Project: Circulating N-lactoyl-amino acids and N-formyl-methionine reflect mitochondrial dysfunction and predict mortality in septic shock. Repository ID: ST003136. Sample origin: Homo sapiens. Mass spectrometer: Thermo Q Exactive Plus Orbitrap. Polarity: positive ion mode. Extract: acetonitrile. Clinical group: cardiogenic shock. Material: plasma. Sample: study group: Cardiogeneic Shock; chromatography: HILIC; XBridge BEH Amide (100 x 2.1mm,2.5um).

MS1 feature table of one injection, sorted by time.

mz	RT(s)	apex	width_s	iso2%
293.139	404	6.2e5	7	-
307.113	404	5.5e5	6	-
287.054	404	4.4e5	7	-
991.119	404	3.1e5	7	-
101.071	404	2.6e5	47	-
75.945	404	1.5e5	12	-
124.038	404	1.3e5	31	-
369.001	405	2.6e5	14	-
217.082	405	1.4e5	11	-
88.076	406	4.1e5	10	-
350.119	406	1.9e5	5	-
645.117	408	7.2e5	14	-
78.768	408	2.5e5	17	-
158.092	408	1.2e5	14	-
349.017	409	3.9e5	29	-
937.206	409	2.2e5	13	-
203.139	409	1.5e5	18	-
975.154	409	1.3e5	8	-
171.076	409	1.2e5	31	-
133.061	409	1.1e5	42	-
80.049	410	4.3e5	6	-
317.056	410	3.9e5	261	-
122.081	410	3.3e5	6	-
393.057	410	2.1e5	11	-
337.142	410	1.6e5	17	-
351.013	410	1.6e5	16	-
86.096	410	1.3e5	88	-
344.014	410	1.2e5	17	-
163.116	410	1.1e5	28	-
758.569	410	1.0e5	16	-
309.093	410	8.8e4	6	-
166.086	410	8.0e4	36	-
204.123	410	7.1e4	19	-
314.147	410	6.0e4	5	-
997.139	410	5.6e4	8	-
172.172	410	4.5e4	21	-
118.050	410	4.4e4	6	-
629.152	411	5.2e5	12	-
74.096	411	2.6e5	14	-
72.081	411	1.5e5	65	-
363.224	411	1.3e5	6	-
90.055	411	1.2e5	70	-
120.081	411	5.6e4	47	-
102.055	412	6.4e5	10	-
473.149	412	4.5e5	6	-
323.181	412	4.4e5	6	-
451.203	412	4.3e5	8	-
329.201	412	4.1e5	6	-
407.213	412	3.9e5	7	-
128.953	412	3.0e5	5	-
451.167	412	2.6e5	6	-
667.100	412	1.9e5	13	-
651.134	412	1.5e5	16	-
130.069	412	1.1e5	16	-
331.074	412	9.4e4	9	-
315.141	412	8.9e4	8	-
203.066	412	7.2e4	11	-
302.020	412	6.9e4	17	-
174.087	412	6.9e4	17	-
981.173	412	6.9e4	10	-
189.096	412	6.2e4	8	-
331.197	412	6.1e4	5	-
760.582	412	5.6e4	12	-
202.082	412	5.5e4	10	-
106.050	412	5.4e4	46	-
204.110	412	5.3e4	5	-
178.035	412	4.2e4	94	-
84.044	413	4.6e5	7	-
129.102	413	3.1e5	4	-
338.065	413	1.3e5	21	-
145.097	413	1.3e5	18	-
346.020	413	1.3e5	18	-
351.213	413	1.2e5	6	-
145.061	413	1.1e5	22	-
555.053	413	8.0e4	25	-
357.233	413	7.6e4	6	-
175.071	413	7.5e4	13	-
660.081	413	4.9e4	15	-
364.141	413	4.6e4	12	-
92.037	413	4.5e4	25	-
124.087	415	2.5e5	63	-
221.132	415	1.6e5	15	-
394.146	415	1.4e5	6	-
161.038	415	7.1e4	8	-
173.092	415	4.4e4	11	-
353.036	416	3.4e5	25	-
419.177	416	1.6e5	13	-
342.188	416	1.5e5	6	-
416.127	416	9.6e4	6	-
437.187	416	6.9e4	6	-
177.087	417	9.2e5	27	-
129.102	417	7.3e5	7	-
84.044	417	4.8e5	72	-
375.008	417	1.7e5	18	-
135.096	417	1.2e5	32	-
689.084	417	7.8e4	12	-
162.076	417	7.6e4	39	-
390.981	417	7.1e4	25	-
204.098	417	5.6e4	22	-
198.037	417	5.3e4	15	-
695.097	417	5.2e4	7	-
350.229	417	4.3e4	7	-
337.061	418	1.1e6	29	-
359.043	418	4.7e5	25	-
157.061	418	4.5e5	59	-
80.049	418	4.2e5	67	-
257.074	418	3.5e5	16	-
347.017	418	2.4e5	27	-
132.077	418	2.3e5	33	-
381.025	418	1.7e5	36	-
375.018	418	1.7e5	39	-
120.066	418	1.4e5	42	-
176.103	418	1.2e5	17	-
211.069	418	1.1e5	11	-
273.048	418	1.1e5	15	-
673.116	418	7.4e4	15	-
370.999	418	7.4e4	23	-
232.140	418	7.3e4	9	-
99.067	418	7.2e4	368	-
300.167	418	7.1e4	9	-
403.007	418	6.4e4	10	-
711.067	418	4.9e4	12	-
156.070	418	4.3e4	7	-
347.121	419	1.4e5	11	-
353.141	419	1.2e5	10	-
239.139	419	1.1e5	7	-
359.124	419	1.0e5	65	-
332.193	419	8.2e4	7	-
397.001	419	8.0e4	38	-
227.043	419	7.3e4	10	-
396.989	419	5.5e4	13	-
243.037	419	5.4e4	14	-
227.064	419	5.4e4	20	-
430.161	419	5.1e4	66	-
418.981	419	4.5e4	10	-
114.066	422	3.7e5	78	-
73.076	422	9.8e4	81	-
219.134	422	7.4e4	6	-
247.140	422	5.9e4	7	-
103.050	422	5.4e4	20	-
110.071	423	1.0e6	33	-
291.155	423	2.8e5	6	-
297.175	423	2.0e5	9	-
130.086	423	1.5e5	77	-
331.147	423	1.5e5	10	-
171.096	423	1.4e5	43	-
265.009	423	8.9e4	15	-
314.182	423	8.5e4	6	-
119.082	423	7.1e4	37	-
255.047	423	7.1e4	16	-
157.074	423	6.1e4	31	-
214.059	423	5.1e4	28	-
199.069	423	4.7e4	20	-
577.086	423	4.6e4	14	-
151.983	426	4.5e4	14	-
263.013	427	9.8e5	18	-
284.995	427	2.7e5	35	-
185.032	427	1.8e5	32	-
300.969	427	9.2e4	23	-
137.071	427	8.5e4	209	-
446.135	427	6.1e4	47	-
322.951	427	5.7e4	36	-
229.088	427	5.1e4	12	-
235.147	428	2.3e5	12	-
100.112	428	2.2e5	87	-
169.058	428	1.8e5	44	-
306.977	428	1.3e5	38	-
375.098	428	1.0e5	64	-
233.150	430	1.1e5	8	-
223.075	431	1.6e5	16	-
261.031	431	1.1e5	12	-
196.010	431	9.6e4	22	-
225.123	431	7.5e4	8	-
193.010	431	5.9e4	18	-
150.058	431	5.4e4	51	-
242.090	432	3.0e5	13	8
226.116	432	2.0e5	12	-
204.134	432	1.7e5	12	-
724.722	432	1.3e5	12	-
194.033	432	8.3e4	35	-
245.057	432	6.5e4	17	-
302.135	433	2.5e5	14	-
297.022	433	4.4e4	57	-
178.059	435	1.4e5	53	-
314.111	435	4.9e4	9	-
109.060	436	4.2e4	41	-
290.171	439	5.3e4	8	-
304.162	441	3.2e5	8	-
184.073	441	1.1e5	20	-
279.155	445	4.7e4	12	-
144.927	447	8.6e5	36	-
276.155	447	1.2e5	9	-
180.894	447	4.6e4	70	-
203.138	452	4.6e4	14	-
160.901	453	2.1e5	63	-
168.946	453	1.2e5	56	-
172.108	453	8.5e4	12	-
226.988	453	5.4e4	59	-
204.148	454	3.0e5	12	-
158.129	454	1.5e5	13	-
236.998	454	8.1e4	61	-
71.060	454	5.9e4	16	-
244.165	454	4.9e4	13	-
250.949	454	4.4e4	52	-
225.132	454	4.2e4	11	-
155.129	454	4.2e4	11	-
142.939	456	5.8e4	69	-
144.927	457	8.7e5	9	-
234.918	457	1.1e5	55	-
184.920	457	9.7e4	58	-
250.892	457	9.1e4	56	-
361.019	457	7.6e4	50	-
146.926	457	6.1e4	59	-
399.144	458	2.8e5	20	-
164.921	458	7.8e4	67	-
186.912	458	6.1e4	43	-
104.992	460	1.9e5	79	-
78.956	460	1.0e5	72	-
315.069	460	5.9e4	30	-
144.927	465	8.2e5	8	-
188.139	470	4.9e5	9	-
279.686	470	4.2e4	15	-
122.081	472	8.4e5	76	-
142.948	472	2.3e5	44	-
174.124	472	1.9e5	12	-
389.973	472	1.2e5	67	-
339.038	472	1.2e5	59	-
180.904	472	1.0e5	48	-
107.967	472	4.9e4	54	-
175.119	473	5.5e5	7	-
214.032	473	5.1e4	71	-
376.994	473	4.2e4	55	-
164.930	477	2.0e5	42	-
190.131	477	6.5e4	14	-
75.055	479	3.7e5	74	-
220.925	479	5.0e4	33	-
88.076	481	6.1e5	76	-
158.092	481	4.3e5	4	-
144.113	481	1.2e5	13	-
146.980	481	5.2e4	316	-
112.087	482	2.6e5	5	-
241.064	482	7.2e4	6	-
219.083	483	5.9e5	9	-
70.065	483	5.2e5	6	-
84.081	483	1.3e5	9	-
188.176	483	7.1e4	97	-
253.096	483	5.9e4	12	-
217.053	483	5.1e4	10	-
130.159	483	5.0e4	279	-
491.168	483	4.4e4	12	-
257.039	483	4.3e4	8	-
80.049	484	4.1e5	9	-
177.061	484	2.3e5	24	-
235.057	484	2.1e5	11	-
175.131	484	1.8e5	19	-
179.090	484	1.0e5	11	-
148.108	484	8.7e4	7	-
520.120	484	7.7e4	10	-
74.023	484	7.4e4	8	-
193.035	484	5.7e4	15	-
542.102	484	5.6e4	12	-
393.194	484	5.4e4	9	-
489.191	484	4.9e4	11	-
349.230	486	5.2e5	10	-
213.075	486	4.3e5	12	8
118.123	486	3.9e5	20	-
371.212	486	1.7e5	7	-
155.079	486	1.7e5	10	-
287.244	486	1.2e5	111	-
173.103	486	7.4e4	17	-
73.063	486	6.1e4	12	-
87.079	486	4.6e4	16	-
158.092	487	7.7e5	15	-
70.065	487	6.0e5	14	-
246.181	487	5.3e5	9	-
131.089	487	4.9e5	4	-
112.087	487	4.2e5	10	-
98.096	487	3.9e5	6	-
145.108	487	2.8e5	12	-
85.076	487	1.8e5	19	-
129.113	487	1.4e5	12	-
146.092	487	1.2e5	12	-
174.088	487	9.8e4	10	-
114.103	487	8.6e4	16	-
131.129	487	6.6e4	14	-
387.170	487	4.3e4	10	-
99.092	488	5.4e5	5	-
114.091	488	5.2e5	77	-
100.076	488	3.7e5	7	-
157.108	488	1.5e5	16	-
252.134	488	1.2e5	10	-
289.053	488	1.1e5	24	-
345.148	488	9.3e4	15	-
98.060	488	8.6e4	134	-
365.188	488	8.1e4	10	-
141.066	488	5.1e4	96	-
128.082	488	4.8e4	15	-
147.106	489	1.7e5	7	-
144.982	489	9.9e4	297	-
199.084	489	5.8e4	10	-
351.197	489	5.6e4	10	-
218.150	489	5.0e4	20	-
146.081	489	5.0e4	453	-
129.102	491	7.2e5	14	-
98.096	491	6.9e5	9	5
175.125	491	6.7e5	16	-
191.139	491	6.5e5	12	-
75.055	491	3.8e5	16	-
183.110	491	3.8e5	10	-
207.050	491	3.6e5	17	-
144.102	491	3.6e5	16	-
359.164	491	3.1e5	14	-
162.125	491	1.9e5	11	-
155.080	491	1.9e5	7	-
85.065	491	1.8e5	12	-
205.092	491	1.6e5	11	-
375.138	491	1.1e5	12	-
143.118	491	1.1e5	12	-
74.024	491	1.1e5	15	-
337.182	491	1.0e5	10	-
527.251	491	9.3e4	11	-
638.220	491	8.4e4	14	-
311.035	491	8.0e4	21	-
463.161	491	7.7e4	17	-
134.094	491	6.8e4	34	-
485.143	491	6.6e4	20	-
439.203	491	4.9e4	15	-
507.125	491	4.7e4	17	-
221.066	491	4.4e4	11	-
128.071	492	8.7e5	17	3
99.092	492	7.1e5	12	-
100.076	492	5.1e5	14	-
113.107	492	2.8e5	10	-
114.055	492	1.5e5	47	-
142.086	492	1.2e5	12	-
144.138	492	1.1e5	9	-
82.065	492	5.9e4	19	-
373.179	492	5.4e4	10	-
558.060	492	4.6e4	26	-
71.068	492	4.4e4	19	-
131.083	492	4.2e4	12	-
185.069	493	3.0e5	16	-
117.102	493	1.4e5	14	-
536.078	493	8.4e4	25	-
111.092	493	5.0e4	19	-
117.074	494	4.7e5	23	-
514.096	494	1.5e5	29	-
492.114	494	1.4e5	28	-
116.090	494	1.3e5	32	-
192.080	494	1.2e5	17	-
112.076	494	1.1e5	17	-
101.107	494	1.0e5	15	-
190.157	494	9.8e4	11	-
477.150	494	9.8e4	14	-
130.082	494	7.4e4	14	-
171.053	494	7.3e4	26	-
293.218	494	6.9e4	15	-
505.149	494	5.3e4	14	-
247.043	494	4.9e4	20	-
147.122	494	4.4e4	12	-
499.132	494	4.2e4	20	-
127.098	496	6.8e5	11	-
260.197	496	1.5e5	10	-
116.066	496	4.6e4	18	-
154.061	496	4.5e4	132	-
130.089	497	2.4e5	6	-
179.128	497	1.8e5	11	-
357.249	497	1.5e5	12	-
273.080	497	9.6e4	28	-
130.092	497	8.6e4	9	-
175.113	498	3.1e5	9	-
147.108	498	1.3e5	9	-
135.101	498	5.0e4	52	-
116.075	498	4.7e4	26	-
116.067	499	4.8e4	22	-
231.069	501	7.0e4	30	-
126.091	502	4.6e4	18	-
133.103	502	4.5e4	6	-
128.953	507	6.4e5	12	-
144.927	511	3.5e5	188	-
114.066	511	2.6e5	167	-
130.123	513	1.3e5	13	-
176.141	513	1.1e5	13	-
197.126	513	9.9e4	10	-
175.136	515	1.1e5	12	-
175.138	515	8.9e4	10	-
175.169	515	4.3e4	10	-
129.139	516	6.2e4	13	-
160.901	521	7.3e4	166	-
114.091	523	4.6e5	80	-
175.113	525	6.0e4	14	-
298.187	530	1.9e5	15	-
302.019	535	1.5e5	64	-
389.973	537	4.2e5	81	-
347.012	537	3.4e5	66	-
344.014	537	2.1e5	64	-
365.996	537	6.3e4	77	-
708.037	537	4.4e4	49	-
119.082	537	4.2e4	308	-
159.149	541	2.8e5	31	-
